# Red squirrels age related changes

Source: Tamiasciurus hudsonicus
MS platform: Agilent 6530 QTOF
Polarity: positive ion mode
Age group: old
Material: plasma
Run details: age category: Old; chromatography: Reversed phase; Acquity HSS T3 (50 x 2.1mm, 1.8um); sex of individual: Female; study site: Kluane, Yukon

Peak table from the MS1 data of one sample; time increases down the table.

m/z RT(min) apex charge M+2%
802.661 27.89 4.9e3 - -
143.031 27.89 3.5e3 - -
928.784 27.93 5.1e3 - -
427.327 27.98 7.9e3 2 -
923.709 27.99 6.6e3 - -
895.702 28.01 3.8e3 1 -
619.529 28.05 4.5e3 1 16
759.565 28.05 3.8e3 1 -
932.744 28.07 3.4e3 - -
935.737 28.08 6.6e3 1 42
933.722 28.08 6.4e3 - -
813.625 28.10 5.7e3 - -
899.790 28.10 2.0e4 - -
841.711 28.10 5.7e3 1 -
733.567 28.10 4.1e3 1 -
926.811 28.11 1.2e4 - -
715.529 28.11 8.4e3 1 -
885.679 28.12 5.2e3 - -
741.554 28.12 3.3e3 - -
785.625 28.13 3.3e3 - -
927.780 28.18 1.0e4 - -
885.684 28.23 5.0e3 - -
886.684 28.25 3.4e3 - -
912.794 28.27 4.8e3 - -
803.640 28.28 9.4e3 - -
902.800 28.28 5.3e3 - -
633.508 28.30 5.2e3 1 -
141.959 28.30 1.1e4 - -
856.688 28.30 4.8e3 1 -
751.585 28.32 4.7e3 - -
978.761 28.35 3.4e3 1 42
944.755 28.35 3.2e3 1 -
933.719 28.35 3.3e3 - -
804.641 28.36 5.4e3 - -
932.730 28.36 4.6e3 - -
668.655 28.37 9.5e3 1 18
690.637 28.37 5.5e3 1 17
942.755 28.38 5.1e3 1 -
919.735 28.40 8.3e3 - -
941.746 28.40 7.9e3 - -
925.729 28.41 3.9e3 - -
167.011 28.42 6.2e3 - -
733.565 28.45 3.5e3 - -
924.737 28.45 3.3e3 - -
605.551 28.45 5.3e3 1 -
771.611 28.45 3.7e3 - -
977.756 28.47 5.0e3 - -
658.613 28.50 1.8e4 1 12
618.620 28.50 1.1e4 1 14
715.532 28.50 7.1e3 1 -
807.610 28.50 5.8e3 1 35
636.631 28.51 1.8e4 1 -
807.614 28.52 5.9e3 - -
720.573 28.54 4.4e3 - -
912.785 28.57 3.5e3 - -
719.567 28.58 8.7e3 - -
844.681 28.59 8.4e3 1 -
717.546 28.60 1.7e4 1 -
830.662 28.60 6.0e3 - -
884.761 28.60 4.3e3 - -
576.450 28.60 4.1e3 - -
575.447 28.63 9.2e3 - -
74.097 28.65 3.6e3 - -
701.551 28.65 8.5e3 1 -
931.734 28.65 7.6e3 1 -
922.748 28.65 4.6e3 - -
900.798 28.67 1.6e4 - -
737.597 28.67 5.6e3 1 -
797.625 28.67 3.7e3 - -
937.748 28.67 3.6e3 - -
882.004 28.70 1.8e4 - -
575.590 28.70 4.0e3 - -
174.970 28.70 6.4e3 - -
978.037 28.70 4.2e3 - -
923.994 28.70 4.2e3 - -
142.995 28.70 4.1e3 - -
970.033 28.71 4.4e3 - -
900.038 28.72 1.1e4 - -
956.038 28.72 5.3e3 - -
942.012 28.72 5.2e3 - -
921.008 28.72 4.5e3 - -
145.960 28.73 1.2e4 - -
817.929 28.74 3.5e3 - -
737.795 28.76 7.2e3 - -
743.762 28.76 5.9e3 - -
687.732 28.76 3.5e3 - -
968.031 28.77 1.2e4 - -
730.829 28.78 3.9e3 - -
932.020 28.79 8.0e3 - -
938.015 28.79 4.4e3 - -
870.946 28.79 3.5e3 - -
155.011 28.79 3.3e3 - -
969.036 28.80 7.4e3 - -
895.978 28.80 5.1e3 - -
966.001 28.80 4.4e3 - -
921.744 28.82 6.7e3 - -
954.763 28.83 9.5e3 - -
969.761 28.83 3.7e3 - -
977.760 28.83 3.6e3 - -
949.995 28.85 1.0e4 - -
797.842 28.85 4.6e3 - -
921.012 28.85 4.5e3 - -
933.989 28.86 2.0e4 1 -
933.008 28.86 5.0e3 - -
943.039 28.86 3.7e3 1 -
954.028 28.88 1.5e4 1 -
930.057 28.89 8.2e3 1 -
830.899 28.89 5.9e3 1 -
951.000 28.90 6.9e3 - -
603.685 28.90 5.2e3 1 19
759.788 28.92 3.5e3 - -
176.966 28.93 4.1e3 - -
167.022 28.94 6.2e3 - -
829.897 28.95 1.1e4 - -
143.036 28.95 3.8e3 - -
74.088 28.95 3.7e3 - -
589.606 28.95 3.3e3 1 17
141.000 28.98 9.8e3 - -
976.018 28.98 3.3e3 - -
741.745 28.99 4.0e3 1 -
141.964 29.00 1.1e4 - -
909.993 29.02 8.1e3 1 37
133.932 29.02 3.9e3 - -
182.988 29.04 4.2e3 - -
715.724 29.06 5.1e3 1 -
915.070 29.07 3.7e3 - -
186.998 29.09 1.2e4 - -
701.732 29.09 7.4e3 1 -
909.019 29.11 1.3e4 - -
715.718 29.11 5.4e3 - -
924.008 29.11 5.2e3 - -
99.965 29.16 1.1e4 - -
896.990 29.16 3.6e3 - -
101.961 29.16 4.6e3 - -
884.007 29.18 9.1e3 1 -
923.016 29.19 8.9e3 - -
855.963 29.22 3.4e3 - -
901.056 29.24 2.0e4 - -
719.760 29.27 1.1e4 1 -
958.041 29.27 4.7e3 - -
902.049 29.28 1.4e4 1 -
922.271 29.29 8.2e3 - -
952.008 29.30 1.2e4 - -
685.727 29.30 3.5e3 - -
933.032 29.31 4.5e3 - -
896.980 29.31 3.3e3 - -
925.979 29.32 1.6e4 - -
953.016 29.32 7.5e3 - -
926.995 29.33 9.7e3 - -
783.823 29.33 5.0e3 1 -
928.010 29.35 1.2e4 - -
870.941 29.35 8.8e3 1 -
821.859 29.35 4.3e3 1 -
929.077 29.36 1.0e4 - -
896.985 29.37 3.6e3 1 -
673.755 29.38 5.1e3 1 -
933.041 29.38 4.4e3 - -
877.973 29.39 1.1e4 1 -
937.008 29.39 6.8e3 1 -
370.426 29.39 5.0e3 - -
880.986 29.41 4.4e3 - -
945.039 29.41 3.8e3 - -
957.042 29.41 3.2e3 - -
870.700 29.43 6.2e3 - -
957.765 29.43 4.2e3 1 -
949.729 29.44 4.3e3 1 -
956.762 29.45 3.8e3 - -
727.634 29.46 3.2e3 - -
698.609 29.46 1.2e4 - -
726.640 29.47 5.5e3 - -
685.554 29.48 3.4e3 1 -
699.611 29.49 6.5e3 - -
896.723 29.54 3.8e3 - -
783.609 29.55 3.9e3 - -
652.653 29.59 4.0e3 - -
632.636 29.60 1.9e4 1 14
651.649 29.61 1.6e4 - -
723.734 29.61 3.7e3 - -
733.561 29.62 6.6e3 - -
895.708 29.63 5.2e3 - -
741.546 29.66 1.3e4 1 -
734.573 29.66 3.9e3 - -
717.557 29.71 3.7e3 1 -
910.981 29.73 1.2e4 - -
819.653 29.75 3.2e3 - -
589.462 29.76 6.2e3 1 -
818.618 29.77 3.3e3 - -
929.774 29.78 8.9e3 - -
601.482 29.78 3.9e3 - -
955.762 29.81 4.1e3 - -
884.764 29.81 4.4e3 - -
905.003 29.85 1.5e4 - -
878.977 29.85 1.4e4 - -
881.994 29.85 1.2e4 - -
910.979 29.85 1.2e4 - -
954.022 29.85 1.1e4 - -
666.790 29.85 5.9e3 - -
956.035 29.85 4.3e3 - -
938.021 29.85 3.4e3 - -
